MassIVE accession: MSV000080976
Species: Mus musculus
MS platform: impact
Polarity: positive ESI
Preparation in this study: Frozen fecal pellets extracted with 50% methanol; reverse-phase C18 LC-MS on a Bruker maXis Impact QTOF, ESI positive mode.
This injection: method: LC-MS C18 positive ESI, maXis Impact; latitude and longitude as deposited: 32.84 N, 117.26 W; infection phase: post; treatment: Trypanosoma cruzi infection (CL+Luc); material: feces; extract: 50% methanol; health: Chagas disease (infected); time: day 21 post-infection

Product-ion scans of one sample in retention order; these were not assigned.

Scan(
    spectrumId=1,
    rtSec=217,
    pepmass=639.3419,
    mz_array=[116.0748, 120.0849, 236.1157, 263.1419, 265.1577, 279.1366, 293.1523, 295.1679, 313.1785, 323.1633, 331.1893, 341.1741, 440.2202, 470.2299],
    intensity_array=[329, 226, 221, 999, 282, 292, 292, 599, 515, 472, 394, 296, 225, 225]
)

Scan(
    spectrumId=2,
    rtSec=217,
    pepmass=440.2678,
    mz_array=[119.0533, 147.0482, 148.0517, 201.0570, 204.1052, 205.1088, 206.1207, 275.1808, 277.1946, 292.2051, 294.2200, 323.0947, 425.2461, 438.2422],
    intensity_array=[86, 999, 101, 142, 611, 82, 505, 191, 114, 311, 152, 155, 93, 85]
)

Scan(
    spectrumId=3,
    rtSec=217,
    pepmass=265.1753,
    mz_array=[91.0592, 103.0799, 105.0750, 107.0514, 120.0874, 130.0701, 131.0766, 134.0510, 152.0597, 163.0766, 165.0283, 182.0537, 191.0758, 194.0539],
    intensity_array=[86, 103, 86, 75, 154, 78, 111, 306, 97, 95, 167, 999, 212, 83]
)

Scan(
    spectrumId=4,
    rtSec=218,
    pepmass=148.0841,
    mz_array=[79.0596, 84.0846, 91.0593, 94.0705, 95.0541, 103.0578, 105.0499, 106.0696, 117.0621, 118.0689, 120.0854, 128.0550, 130.0693, 131.0702],
    intensity_array=[85, 57, 211, 343, 84, 332, 92, 999, 144, 211, 184, 78, 478, 76]
)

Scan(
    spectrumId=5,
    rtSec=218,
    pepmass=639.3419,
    mz_array=[116.0748, 120.0849, 218.1057, 236.1164, 263.1421, 265.1575, 279.1375, 293.1522, 295.1683, 313.1789, 323.1637, 331.1896, 341.1732, 349.1998],
    intensity_array=[325, 235, 261, 486, 999, 330, 301, 269, 610, 557, 417, 427, 308, 249]
)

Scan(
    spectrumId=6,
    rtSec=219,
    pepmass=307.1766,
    mz_array=[91.0601, 95.0908, 119.0885, 120.0867, 124.0793, 136.0797, 138.0952, 139.0969, 145.1055, 152.0748, 164.0746, 165.0765, 182.0858, 243.1169],
    intensity_array=[32, 31, 42, 36, 41, 548, 505, 38, 37, 99, 999, 65, 42, 50]
)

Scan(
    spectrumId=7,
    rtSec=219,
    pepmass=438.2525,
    mz_array=[147.0482, 148.0510, 201.0575, 204.1058, 206.1207, 275.1811, 291.0712, 292.2053, 323.0942, 348.1273, 349.1298, 363.2026, 419.2001, 436.2256],
    intensity_array=[999, 142, 111, 591, 219, 194, 231, 330, 114, 452, 135, 153, 218, 318]
)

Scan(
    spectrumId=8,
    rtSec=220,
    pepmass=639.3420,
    mz_array=[116.0750, 120.0852, 218.1060, 236.1162, 263.1422, 265.1577, 279.1377, 293.1529, 295.1682, 313.1790, 323.1631, 331.1889, 341.1733, 349.1993],
    intensity_array=[322, 239, 277, 629, 999, 333, 280, 321, 571, 567, 407, 432, 316, 303]
)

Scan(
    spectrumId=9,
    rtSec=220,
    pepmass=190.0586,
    mz_array=[89.0446, 116.0535, 117.0575, 144.0483, 145.0510, 162.0585, 163.0617],
    intensity_array=[56, 715, 50, 999, 81, 915, 55]
)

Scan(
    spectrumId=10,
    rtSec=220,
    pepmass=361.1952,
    mz_array=[86.1004, 105.0748, 110.0756, 120.0852, 126.0262, 133.1042, 136.0807, 137.0625, 175.1228, 180.1065, 193.1640, 221.1589, 289.1649, 290.1684],
    intensity_array=[49, 36, 58, 70, 42, 52, 47, 91, 45, 36, 35, 45, 999, 127]
)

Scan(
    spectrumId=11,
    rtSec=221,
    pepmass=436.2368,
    mz_array=[110.0748, 145.0330, 146.0395, 147.0470, 204.1057, 253.0877, 263.0726, 265.0884, 290.0857, 291.0669, 293.0820, 348.1249, 349.1288, 419.1982],
    intensity_array=[113, 129, 273, 276, 155, 171, 116, 200, 189, 555, 128, 999, 215, 460]
)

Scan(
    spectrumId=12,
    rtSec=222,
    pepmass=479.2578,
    mz_array=[116.0752, 120.0855, 126.0262, 147.1207, 157.1048, 175.1160, 187.1477, 193.1265, 215.1425, 263.1425, 353.2474, 354.2293, 355.2338, 407.2280],
    intensity_array=[194, 248, 406, 392, 193, 348, 576, 486, 166, 170, 143, 999, 239, 138]
)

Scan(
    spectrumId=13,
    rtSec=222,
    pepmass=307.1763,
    mz_array=[124.0805, 126.0956, 136.0797, 137.0823, 138.0952, 139.0973, 152.0745, 164.0745, 165.0781, 166.0904, 180.1045, 182.0848, 228.0511, 229.0582],
    intensity_array=[155, 98, 622, 44, 520, 66, 101, 999, 108, 111, 69, 51, 89, 50]
)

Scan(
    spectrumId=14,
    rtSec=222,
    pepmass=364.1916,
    mz_array=[97.0695, 113.0643, 120.0849, 126.0263, 127.1156, 133.1055, 137.0644, 147.1199, 175.1531, 177.1309, 193.1265, 193.1622, 221.1576, 239.1680],
    intensity_array=[215, 146, 155, 332, 135, 155, 153, 168, 174, 143, 153, 999, 631, 159]
)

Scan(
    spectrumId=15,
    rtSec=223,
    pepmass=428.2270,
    mz_array=[70.0712, 84.0490, 86.1016, 110.0757, 120.0843, 171.0266, 173.1329, 181.1012, 208.1111, 217.1381, 218.1387, 232.0772, 245.1328, 273.1261],
    intensity_array=[218, 121, 495, 999, 371, 123, 111, 129, 149, 802, 167, 291, 461, 184]
)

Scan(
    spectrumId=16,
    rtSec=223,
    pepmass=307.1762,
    mz_array=[110.0758, 122.0642, 124.0803, 126.0965, 136.0802, 137.0836, 138.0955, 152.0751, 162.0587, 164.0743, 165.0780, 166.0901, 180.1069, 241.1994],
    intensity_array=[67, 75, 163, 110, 831, 60, 611, 87, 216, 999, 69, 120, 113, 101]
)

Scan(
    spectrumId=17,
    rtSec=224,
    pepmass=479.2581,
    mz_array=[86.1014, 116.0749, 120.0852, 121.0883, 126.0260, 142.1272, 187.1478, 188.1510, 193.1274, 215.1427, 263.1425, 264.1444, 354.2308, 407.2271],
    intensity_array=[57, 309, 400, 65, 107, 50, 999, 102, 50, 335, 334, 45, 135, 61]
)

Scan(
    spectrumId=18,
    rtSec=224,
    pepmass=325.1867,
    mz_array=[107.0919, 110.0740, 119.0895, 126.0943, 133.1053, 136.0797, 137.0645, 145.1058, 159.1215, 162.0605, 164.0744, 165.0790, 182.0852, 195.1184],
    intensity_array=[41, 37, 52, 65, 41, 415, 56, 48, 47, 47, 999, 64, 187, 75]
)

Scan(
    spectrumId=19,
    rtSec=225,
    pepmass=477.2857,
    mz_array=[86.1016, 101.0755, 116.0751, 120.0851, 121.0895, 126.0258, 142.1259, 187.1478, 188.1511, 215.1429, 216.1455, 263.1422, 264.1451, 354.2297],
    intensity_array=[59, 34, 341, 388, 46, 31, 48, 999, 114, 296, 36, 310, 49, 40]
)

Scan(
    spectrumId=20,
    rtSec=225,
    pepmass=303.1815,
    mz_array=[96.0855, 110.0755, 120.0841, 121.0916, 124.0797, 125.0832, 134.1003, 138.0958, 157.1053, 162.0970, 180.1057, 181.1091],
    intensity_array=[81, 37, 79, 73, 296, 36, 41, 140, 34, 43, 999, 116]
)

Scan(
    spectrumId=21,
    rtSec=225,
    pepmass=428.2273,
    mz_array=[86.1013, 101.0764, 110.0751, 120.0860, 123.1207, 159.0690, 216.1274, 217.1355, 218.1407, 232.0789, 245.1311, 255.1142, 273.1275, 274.1309],
    intensity_array=[492, 173, 780, 350, 253, 376, 999, 720, 162, 198, 445, 188, 931, 188]
)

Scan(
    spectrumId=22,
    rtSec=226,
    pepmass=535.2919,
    mz_array=[86.1016, 114.1071, 116.0749, 120.0847, 132.0694, 167.0749, 225.1631, 245.1530, 246.1573, 253.1580, 263.1423, 273.1473, 375.1450, 533.2631],
    intensity_array=[183, 177, 489, 439, 579, 131, 384, 999, 139, 218, 693, 340, 132, 766]
)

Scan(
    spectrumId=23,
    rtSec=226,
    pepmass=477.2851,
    mz_array=[86.1014, 101.0761, 116.0750, 120.0851, 121.0876, 130.0543, 142.1271, 187.1478, 188.1514, 215.1428, 216.1458, 263.1426, 264.1474],
    intensity_array=[63, 33, 300, 432, 50, 81, 49, 999, 116, 259, 32, 246, 55]
)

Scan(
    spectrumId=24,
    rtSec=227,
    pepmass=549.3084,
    mz_array=[86.1012, 100.0798, 116.0749, 120.0849, 146.0853, 147.0892, 239.1788, 259.1684, 260.1714, 263.1422, 264.1455, 267.1734, 287.1635, 434.2302],
    intensity_array=[81, 126, 332, 263, 999, 80, 159, 821, 130, 512, 84, 71, 414, 62]
)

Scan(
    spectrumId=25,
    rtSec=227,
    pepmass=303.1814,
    mz_array=[120.0852, 121.0693, 124.0794, 133.0706, 133.1050, 138.0952, 145.1040, 162.0947, 164.0733, 180.1060, 181.1085, 229.1350, 243.1170, 257.1325],
    intensity_array=[115, 50, 390, 79, 54, 160, 47, 54, 54, 999, 77, 48, 50, 145]
)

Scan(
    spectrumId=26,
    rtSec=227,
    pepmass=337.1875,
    mz_array=[124.0801, 126.0953, 136.0796, 137.0835, 138.0955, 164.0741, 165.0776, 166.0895, 182.0851],
    intensity_array=[209, 33, 374, 34, 33, 999, 78, 39, 216]
)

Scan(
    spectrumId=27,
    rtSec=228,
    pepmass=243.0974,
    mz_array=[103.0587, 118.0695, 130.0687, 145.0804, 157.0693, 170.0750, 172.0908, 173.0943, 190.1013, 198.0698, 199.0733, 200.0853, 216.0802, 217.0840],
    intensity_array=[42, 49, 102, 195, 45, 252, 999, 82, 39, 825, 77, 122, 659, 66]
)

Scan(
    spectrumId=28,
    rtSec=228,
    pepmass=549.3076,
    mz_array=[86.1011, 100.0803, 116.0746, 120.0847, 146.0852, 147.0888, 239.1791, 241.1576, 259.1683, 260.1715, 263.1425, 264.1455, 287.1632, 288.1664],
    intensity_array=[47, 122, 257, 202, 999, 75, 104, 40, 810, 112, 409, 74, 385, 56]
)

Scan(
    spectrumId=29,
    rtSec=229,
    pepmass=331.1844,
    mz_array=[137.0998, 155.0896, 159.1210, 171.1202, 209.1348, 211.1523, 223.1508, 241.1985, 251.1819, 259.1547, 259.2084, 260.1575, 269.1945, 287.2040],
    intensity_array=[90, 67, 59, 63, 53, 80, 61, 170, 182, 999, 78, 98, 312, 201]
)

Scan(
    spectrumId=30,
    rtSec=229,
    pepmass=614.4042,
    mz_array=[86.1009, 157.1377, 185.1320, 229.1584, 243.0918, 244.1324, 284.2006, 299.1743, 301.1098, 313.1883, 341.2220, 412.2574, 413.2618, 525.3420],
    intensity_array=[415, 526, 887, 351, 790, 259, 219, 422, 307, 264, 354, 999, 229, 467]
)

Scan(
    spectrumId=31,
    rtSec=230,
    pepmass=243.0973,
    mz_array=[103.0596, 118.0696, 130.0692, 145.0802, 157.0667, 170.0756, 172.0905, 173.0936, 190.1010, 198.0697, 199.0726, 200.0846, 216.0802, 217.0813],
    intensity_array=[44, 60, 104, 207, 51, 339, 999, 92, 41, 956, 81, 104, 649, 47]
)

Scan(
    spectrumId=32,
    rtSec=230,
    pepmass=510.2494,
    mz_array=[157.9918, 174.0239, 188.0390, 215.1284, 260.0589, 273.1708, 274.1738, 318.1017, 331.2113, 332.2160, 357.2271, 358.2297, 376.1422, 434.1836],
    intensity_array=[168, 86, 255, 304, 412, 464, 85, 171, 406, 80, 999, 196, 296, 260]
)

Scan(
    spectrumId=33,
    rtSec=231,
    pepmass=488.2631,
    mz_array=[108.0156, 126.0265, 152.0417, 166.0568, 180.0360, 198.0459, 238.0777, 239.0793, 240.0759],
    intensity_array=[207, 82, 245, 233, 246, 33, 999, 90, 60]
)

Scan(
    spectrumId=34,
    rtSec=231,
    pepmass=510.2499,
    mz_array=[148.0074, 157.9924, 174.0234, 188.0391, 215.1289, 260.0591, 273.1703, 318.1013, 331.2120, 332.2161, 357.2276, 358.2303, 376.1423, 434.1835],
    intensity_array=[65, 205, 62, 254, 304, 414, 469, 166, 371, 76, 999, 196, 240, 227]
)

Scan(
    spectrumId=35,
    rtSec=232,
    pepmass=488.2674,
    mz_array=[108.0154, 126.0262, 152.0414, 166.0569, 180.0365, 198.0466, 238.0777, 239.0808, 240.0735],
    intensity_array=[263, 91, 254, 249, 342, 40, 999, 118, 47]
)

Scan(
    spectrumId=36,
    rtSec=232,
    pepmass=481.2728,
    mz_array=[85.0335, 126.0259, 144.1054, 149.1374, 167.1479, 180.1053, 213.1527, 231.1617, 269.1785, 302.1442, 315.1843, 355.2620, 356.2456, 357.2498],
    intensity_array=[261, 538, 150, 164, 156, 103, 97, 322, 221, 205, 102, 151, 999, 266]
)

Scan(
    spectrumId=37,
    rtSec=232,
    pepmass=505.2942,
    mz_array=[108.0159, 126.0259, 148.0086, 152.0419, 166.0571, 180.0367, 215.1289, 238.0777, 239.0817, 260.0594, 273.1696, 331.2101, 357.2281, 503.2431],
    intensity_array=[125, 47, 49, 149, 135, 242, 56, 999, 115, 51, 52, 45, 132, 41]
)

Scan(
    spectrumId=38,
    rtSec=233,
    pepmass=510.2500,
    mz_array=[157.9917, 188.0382, 215.1284, 255.1596, 260.0590, 273.1702, 313.1997, 318.1021, 331.2114, 357.2271, 358.2278, 376.1421, 434.1833, 452.1956],
    intensity_array=[198, 260, 303, 82, 351, 475, 149, 168, 410, 999, 199, 254, 231, 112]
)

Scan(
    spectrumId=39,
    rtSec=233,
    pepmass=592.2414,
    mz_array=[126.0265, 199.1525, 209.1359, 210.1404, 227.1475, 315.2139, 333.2239, 334.2280, 351.2343, 352.2382, 458.2387, 476.2497, 477.2523, 494.2598],
    intensity_array=[165, 67, 999, 187, 155, 116, 714, 194, 511, 114, 200, 708, 197, 83]
)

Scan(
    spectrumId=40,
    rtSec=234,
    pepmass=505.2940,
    mz_array=[86.1016, 108.0152, 120.0835, 126.0270, 136.0796, 152.0408, 173.1341, 180.0364, 180.1064, 238.0776, 273.1670, 357.2261, 378.2298, 503.2429],
    intensity_array=[118, 128, 136, 96, 114, 200, 105, 190, 90, 999, 125, 188, 138, 239]
)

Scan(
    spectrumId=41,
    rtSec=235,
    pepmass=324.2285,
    mz_array=[86.1013, 91.0595, 105.0744, 119.0893, 131.0900, 132.1053, 133.1055, 147.1207, 149.1004, 151.0795, 151.1159, 157.1046, 175.1149, 193.1255],
    intensity_array=[333, 230, 490, 206, 509, 244, 999, 468, 421, 168, 161, 162, 250, 166]
)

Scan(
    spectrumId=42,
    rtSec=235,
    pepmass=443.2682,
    mz_array=[107.0540, 130.1267, 149.0638, 206.1212, 207.1245, 277.1942, 278.1785, 279.1804, 295.2046, 296.2067],
    intensity_array=[147, 237, 37, 999, 118, 82, 239, 48, 392, 64]
)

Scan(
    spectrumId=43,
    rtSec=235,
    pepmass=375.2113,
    mz_array=[303.1812, 304.1842],
    intensity_array=[999, 136]
)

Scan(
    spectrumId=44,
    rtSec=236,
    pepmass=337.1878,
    mz_array=[124.0801, 136.0797, 137.0823, 138.0953, 164.0744, 165.0740, 181.1010, 182.0853, 277.1603, 323.1620],
    intensity_array=[134, 285, 32, 42, 999, 92, 201, 188, 43, 101]
)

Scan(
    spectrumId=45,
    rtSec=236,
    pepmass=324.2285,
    mz_array=[86.1015, 91.0592, 93.0749, 105.0749, 119.0895, 131.0895, 132.1050, 133.1057, 147.1213, 149.0999, 151.0798, 151.1155, 175.1145, 193.1252],
    intensity_array=[445, 254, 151, 547, 256, 416, 181, 999, 511, 288, 202, 147, 281, 199]
)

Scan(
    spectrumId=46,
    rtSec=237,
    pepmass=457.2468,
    mz_array=[86.1021, 107.0539, 120.0850, 124.0798, 126.0945, 143.1209, 144.1069, 180.1057, 206.1211, 207.1230, 229.1596, 292.1597, 309.1845, 310.1873],
    intensity_array=[159, 175, 130, 116, 325, 102, 283, 110, 999, 156, 165, 212, 598, 129]
)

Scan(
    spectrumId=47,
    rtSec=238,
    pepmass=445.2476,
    mz_array=[72.0861, 137.0636, 138.0672, 179.0739, 250.1469, 251.1502, 267.1735, 268.1766],
    intensity_array=[63, 659, 65, 139, 999, 167, 719, 112]
)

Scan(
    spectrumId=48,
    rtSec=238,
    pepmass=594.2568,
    mz_array=[126.0262, 208.0674, 227.1467, 253.1615, 317.2285, 335.2397, 336.2433, 353.2499, 460.2532, 461.2573, 462.2554, 478.2637, 479.2671, 480.2656],
    intensity_array=[159, 238, 139, 99, 115, 766, 211, 214, 623, 205, 62, 999, 321, 89]
)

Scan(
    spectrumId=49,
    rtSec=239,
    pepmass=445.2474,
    mz_array=[72.0861, 137.0637, 138.0674, 179.0740, 250.1471, 251.1501, 267.1735, 268.1769],
    intensity_array=[82, 764, 65, 139, 999, 178, 672, 116]
)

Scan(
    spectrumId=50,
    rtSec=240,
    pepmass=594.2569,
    mz_array=[126.0261, 208.0673, 227.1467, 253.1618, 317.2285, 335.2397, 336.2432, 337.2543, 353.2500, 460.2537, 461.2562, 462.2676, 478.2641, 479.2674],
    intensity_array=[200, 251, 188, 102, 122, 796, 202, 151, 202, 641, 201, 336, 999, 301]
)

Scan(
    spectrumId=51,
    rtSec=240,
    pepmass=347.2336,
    mz_array=[107.0904, 131.0896, 145.1049, 147.1202, 157.1053, 159.1213, 161.1359, 171.1198, 173.1360, 217.1251, 273.1702, 311.2027, 329.2159, 345.1903],
    intensity_array=[284, 318, 559, 433, 397, 664, 347, 310, 345, 342, 999, 399, 526, 822]
)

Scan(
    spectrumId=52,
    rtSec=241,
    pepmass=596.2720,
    mz_array=[126.0260, 208.0672, 227.1465, 319.2448, 335.2398, 337.2551, 338.2580, 460.2534, 462.2689, 463.2723, 464.2705, 478.2635, 479.2666, 480.2775],
    intensity_array=[201, 171, 149, 147, 187, 475, 121, 150, 999, 309, 77, 221, 61, 98]
)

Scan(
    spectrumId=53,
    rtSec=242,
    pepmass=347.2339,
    mz_array=[105.0737, 121.1053, 131.0892, 133.1055, 135.1209, 145.1052, 159.1211, 161.1359, 228.0489, 253.0874, 273.1701, 274.1736, 285.1169, 345.1907],
    intensity_array=[61, 77, 63, 77, 72, 68, 63, 62, 77, 86, 999, 140, 71, 863]
)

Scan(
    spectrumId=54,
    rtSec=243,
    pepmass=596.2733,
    mz_array=[126.0261, 199.1516, 208.0672, 209.1360, 213.1669, 227.1464, 319.2445, 320.2481, 337.2553, 338.2584, 462.2690, 463.2724, 464.2704, 480.2793],
    intensity_array=[167, 63, 134, 59, 62, 133, 156, 48, 495, 135, 999, 303, 80, 84]
)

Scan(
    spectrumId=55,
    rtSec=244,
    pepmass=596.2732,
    mz_array=[126.0262, 199.1517, 208.0674, 209.1362, 213.1673, 227.1465, 227.1828, 319.2447, 337.2554, 338.2587, 462.2695, 463.2726, 464.2704, 480.2798],
    intensity_array=[150, 51, 120, 58, 54, 125, 47, 143, 481, 129, 999, 301, 72, 79]
)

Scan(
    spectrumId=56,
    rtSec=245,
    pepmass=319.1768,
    mz_array=[106.0693, 124.0799, 132.0850, 134.0640, 135.0719, 136.0789, 148.0797, 149.0850, 166.0900, 167.0929, 176.0741, 194.0848, 195.0886, 259.1476],
    intensity_array=[53, 45, 42, 226, 88, 39, 999, 131, 658, 45, 151, 685, 64, 64]
)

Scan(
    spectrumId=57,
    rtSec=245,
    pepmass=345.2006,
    mz_array=[273.1704, 274.1740],
    intensity_array=[999, 127]
)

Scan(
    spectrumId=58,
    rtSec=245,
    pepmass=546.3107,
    mz_array=[108.0156, 126.0258, 152.0417, 166.0572, 180.0364, 238.0776, 239.0810, 240.0756],
    intensity_array=[134, 51, 164, 130, 245, 999, 108, 46]
)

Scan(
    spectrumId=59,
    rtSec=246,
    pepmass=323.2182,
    mz_array=[59.0566, 73.0344, 103.0799, 131.0743, 132.0772],
    intensity_array=[106, 34, 296, 999, 65]
)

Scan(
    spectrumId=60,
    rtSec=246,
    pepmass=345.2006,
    mz_array=[273.1705, 274.1741],
    intensity_array=[999, 110]
)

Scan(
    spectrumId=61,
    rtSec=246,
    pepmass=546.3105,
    mz_array=[108.0157, 126.0261, 152.0417, 166.0574, 180.0367, 238.0776, 239.0821, 240.0751],
    intensity_array=[140, 50, 171, 138, 244, 999, 94, 50]
)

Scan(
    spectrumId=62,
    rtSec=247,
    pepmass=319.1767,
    mz_array=[106.0701, 131.0744, 133.1033, 134.0654, 136.0787, 145.1063, 147.1186, 148.0796, 149.0832, 166.0903, 167.0928, 176.0756, 194.0846, 259.1473],
    intensity_array=[81, 135, 80, 308, 79, 109, 98, 999, 174, 859, 77, 261, 884, 88]
)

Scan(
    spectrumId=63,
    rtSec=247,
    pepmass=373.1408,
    mz_array=[109.1071, 119.0897, 133.1045, 137.0632, 145.1070, 253.0907, 271.0999, 272.1019, 281.0842, 285.1143, 298.0853, 313.1099, 314.1139, 355.1200],
    intensity_array=[71, 66, 95, 347, 86, 131, 435, 82, 278, 107, 79, 999, 133, 284]
)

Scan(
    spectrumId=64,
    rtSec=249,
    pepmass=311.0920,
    mz_array=[92.0542, 108.0488, 127.0547, 141.0575, 154.0649, 155.0724, 156.0152, 156.0807, 157.0832, 173.0626, 218.0256, 230.0830, 245.1064],
    intensity_array=[209, 340, 44, 38, 97, 75, 402, 999, 57, 71, 79, 44, 130]
)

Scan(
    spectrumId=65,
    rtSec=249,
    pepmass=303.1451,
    mz_array=[124.0792, 146.0641, 148.0796, 180.1055, 215.0860, 229.0992, 229.1364, 230.1394, 243.0667, 243.1167, 255.1160, 257.1313, 258.1349, 285.1262],
    intensity_array=[112, 172, 163, 371, 117, 140, 500, 102, 139, 154, 154, 999, 188, 245]
)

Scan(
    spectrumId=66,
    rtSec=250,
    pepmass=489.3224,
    mz_array=[86.1016, 116.0745, 120.0845, 138.0951, 168.0690, 182.0850, 229.1579, 233.1684, 234.1701, 261.1638, 262.1656, 345.1471, 346.1505, 349.1409],
    intensity_array=[306, 249, 505, 146, 140, 95, 186, 999, 149, 423, 112, 219, 58, 136]
)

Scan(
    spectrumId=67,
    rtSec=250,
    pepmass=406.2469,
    mz_array=[86.1018, 100.0807, 112.1156, 113.1198, 124.1173, 126.1318, 127.0910, 147.1216, 169.1376, 195.1520, 197.1326, 213.1633, 214.1684, 279.1716],
    intensity_array=[280, 294, 423, 56, 95, 100, 70, 68, 712, 52, 74, 999, 150, 58]
)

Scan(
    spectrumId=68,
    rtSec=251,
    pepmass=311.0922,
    mz_array=[92.0542, 108.0487, 125.0632, 127.0545, 141.0573, 154.0649, 155.0729, 156.0155, 156.0809, 157.0839, 173.0617, 218.0265, 230.0826, 245.1058],
    intensity_array=[228, 384, 31, 42, 38, 110, 87, 387, 999, 59, 76, 77, 45, 115]
)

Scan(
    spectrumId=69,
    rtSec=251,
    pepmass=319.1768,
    mz_array=[106.0696, 124.0787, 132.0841, 134.0644, 135.0707, 136.0798, 148.0797, 149.0844, 150.0957, 164.0743, 166.0905, 176.0743, 194.0851, 195.0869],
    intensity_array=[60, 67, 55, 222, 59, 99, 999, 128, 44, 73, 561, 170, 711, 55]
)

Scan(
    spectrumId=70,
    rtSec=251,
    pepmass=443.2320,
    mz_array=[117.0370, 137.0634, 145.0327, 146.0363, 149.0654, 159.0950, 171.1208, 177.0586, 178.0619, 250.1475, 251.1501, 267.1734, 268.1755],
    intensity_array=[53, 70, 379, 57, 35, 45, 33, 999, 112, 179, 48, 203, 37]
)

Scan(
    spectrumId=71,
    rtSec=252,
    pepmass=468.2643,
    mz_array=[110.0753, 126.0947, 156.0807, 157.0834, 166.0903, 180.1063, 285.1626, 303.1705, 343.1677, 344.1748, 345.1826, 346.1870, 422.3044, 466.2925],
    intensity_array=[555, 74, 999, 82, 105, 181, 163, 36, 111, 729, 865, 104, 52, 114]
)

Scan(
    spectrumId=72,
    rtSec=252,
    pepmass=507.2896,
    mz_array=[85.0334, 119.0901, 126.0262, 137.0999, 144.1058, 175.1518, 185.1359, 203.1467, 221.1573, 222.1608, 381.2785, 382.2619, 383.2647, 435.2585],
    intensity_array=[149, 108, 433, 104, 158, 180, 148, 278, 495, 87, 154, 999, 259, 131]
)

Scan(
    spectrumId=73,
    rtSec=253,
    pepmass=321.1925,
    mz_array=[83.0901, 108.0851, 126.0952, 136.0798, 148.0801, 150.0956, 151.0791, 151.0981, 166.0896, 168.1058, 178.0901, 194.0846, 196.1006, 233.1675],
    intensity_array=[135, 611, 297, 752, 257, 999, 147, 103, 162, 657, 390, 180, 266, 95]
)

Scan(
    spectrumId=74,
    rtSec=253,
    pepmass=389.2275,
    mz_array=[313.1129, 317.1964, 318.2000, 319.2037, 353.2531],
    intensity_array=[41, 999, 137, 32, 42]
)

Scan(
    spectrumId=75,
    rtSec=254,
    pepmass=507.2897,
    mz_array=[85.0332, 119.0888, 126.0258, 137.0998, 144.1057, 175.1520, 185.1358, 203.1467, 221.1572, 222.1606, 381.2769, 382.2620, 383.2663, 435.2582],
    intensity_array=[139, 111, 439, 128, 159, 194, 150, 218, 508, 97, 171, 999, 269, 265]
)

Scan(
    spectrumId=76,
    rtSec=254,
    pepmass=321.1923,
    mz_array=[83.0902, 108.0849, 126.0959, 133.1046, 136.0798, 148.0798, 150.0956, 151.0793, 166.0893, 168.1061, 176.0744, 178.0900, 194.0856, 196.1016],
    intensity_array=[200, 790, 286, 150, 952, 784, 999, 334, 388, 579, 117, 369, 609, 304]
)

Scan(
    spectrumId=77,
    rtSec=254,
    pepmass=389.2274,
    mz_array=[107.0904, 109.1061, 121.1058, 123.1216, 131.0883, 159.1209, 313.1113, 317.1964, 318.1999, 331.2094],
    intensity_array=[41, 31, 39, 31, 32, 47, 42, 999, 145, 91]
)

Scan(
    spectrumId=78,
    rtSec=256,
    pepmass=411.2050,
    mz_array=[117.0379, 119.0529, 145.0323, 146.0350, 147.0478, 148.0513, 149.0636, 177.0583, 178.0616, 235.1476, 265.1572],
    intensity_array=[47, 42, 378, 40, 462, 40, 47, 999, 111, 83, 68]
)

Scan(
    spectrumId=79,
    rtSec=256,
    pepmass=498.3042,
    mz_array=[86.1015, 126.0257, 184.0769, 185.0808, 199.1507, 208.0699, 209.1358, 213.1660, 227.1460, 319.2438, 337.2557, 462.2689, 463.2734, 478.2931],
    intensity_array=[58, 113, 999, 62, 47, 49, 51, 51, 60, 66, 99, 155, 54, 50]
)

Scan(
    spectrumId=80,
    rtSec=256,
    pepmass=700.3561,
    mz_array=[180.1064, 301.1587, 303.1728, 408.1625, 450.1707, 451.1772, 452.1791, 453.1778, 573.2383, 574.2448, 575.2534, 576.2592, 577.2602, 698.3228],
    intensity_array=[83, 53, 57, 100, 999, 695, 170, 46, 236, 192, 372, 258, 104, 651]
)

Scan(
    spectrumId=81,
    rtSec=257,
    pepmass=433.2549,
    mz_array=[361.2220, 362.2261],
    intensity_array=[999, 196]
)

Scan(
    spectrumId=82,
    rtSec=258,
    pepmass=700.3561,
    mz_array=[180.1050, 301.1569, 408.1605, 410.1738, 450.1714, 451.1767, 452.1779, 453.1787, 573.2397, 574.2437, 575.2525, 576.2600, 577.2641, 698.3228],
    intensity_array=[35, 77, 65, 48, 999, 547, 149, 37, 204, 168, 263, 208, 99, 694]
)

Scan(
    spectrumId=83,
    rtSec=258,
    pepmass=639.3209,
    mz_array=[177.0588, 345.1472, 346.1504, 347.1556, 470.2298, 471.2349, 514.2194],
    intensity_array=[35, 999, 239, 30, 105, 42, 41]
)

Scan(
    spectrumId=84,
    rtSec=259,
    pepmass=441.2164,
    mz_array=[117.0381, 145.0325, 146.0360, 149.0643, 177.0585, 178.0618, 265.1580],
    intensity_array=[41, 323, 30, 33, 999, 111, 87]
)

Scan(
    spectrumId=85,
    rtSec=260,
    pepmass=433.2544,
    mz_array=[247.0900, 351.1869, 361.2220, 362.2245, 369.1974, 375.2384],
    intensity_array=[38, 46, 999, 174, 60, 48]
)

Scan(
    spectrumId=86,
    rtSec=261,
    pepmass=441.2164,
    mz_array=[117.0379, 145.0326, 149.0641, 177.0585, 178.0618, 265.1580],
    intensity_array=[37, 311, 41, 999, 103, 80]
)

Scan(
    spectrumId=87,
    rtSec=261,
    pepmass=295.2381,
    mz_array=[110.0648, 124.0803, 125.0871, 126.0942, 136.0790, 164.0744, 211.1259, 212.1329, 225.1416, 269.1317, 270.1364, 271.1452, 283.1478, 285.1639],
    intensity_array=[396, 791, 430, 171, 419, 335, 488, 192, 259, 216, 173, 228, 274, 999]
)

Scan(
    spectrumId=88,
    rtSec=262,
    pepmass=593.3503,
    mz_array=[343.1684, 344.1747, 345.1781, 466.2359, 467.2426, 468.2512, 469.2578, 470.2621, 591.3199],
    intensity_array=[999, 845, 180, 77, 79, 215, 167, 44, 239]
)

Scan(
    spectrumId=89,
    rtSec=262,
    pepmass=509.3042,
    mz_array=[85.0334, 126.0264, 144.1064, 177.1672, 195.1772, 259.1937, 297.2085, 325.2040, 330.1752, 348.1868, 383.2933, 384.2773, 385.1427, 385.2803],
    intensity_array=[235, 425, 132, 107, 94, 298, 147, 74, 157, 108, 158, 999, 89, 261]
)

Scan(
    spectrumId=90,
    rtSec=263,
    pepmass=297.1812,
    mz_array=[110.0653, 124.0797, 125.0859, 126.0942, 136.0797, 164.0744, 211.1256, 212.1323, 225.1413, 269.1334, 270.1395, 271.1474, 283.1460, 285.1632],
    intensity_array=[320, 717, 481, 193, 320, 413, 402, 202, 180, 157, 158, 221, 191, 999]
)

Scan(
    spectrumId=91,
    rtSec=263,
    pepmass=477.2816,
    mz_array=[180.1044, 347.2025, 405.2484, 406.2533, 407.2505, 419.2635],
    intensity_array=[43, 33, 999, 196, 34, 32]
)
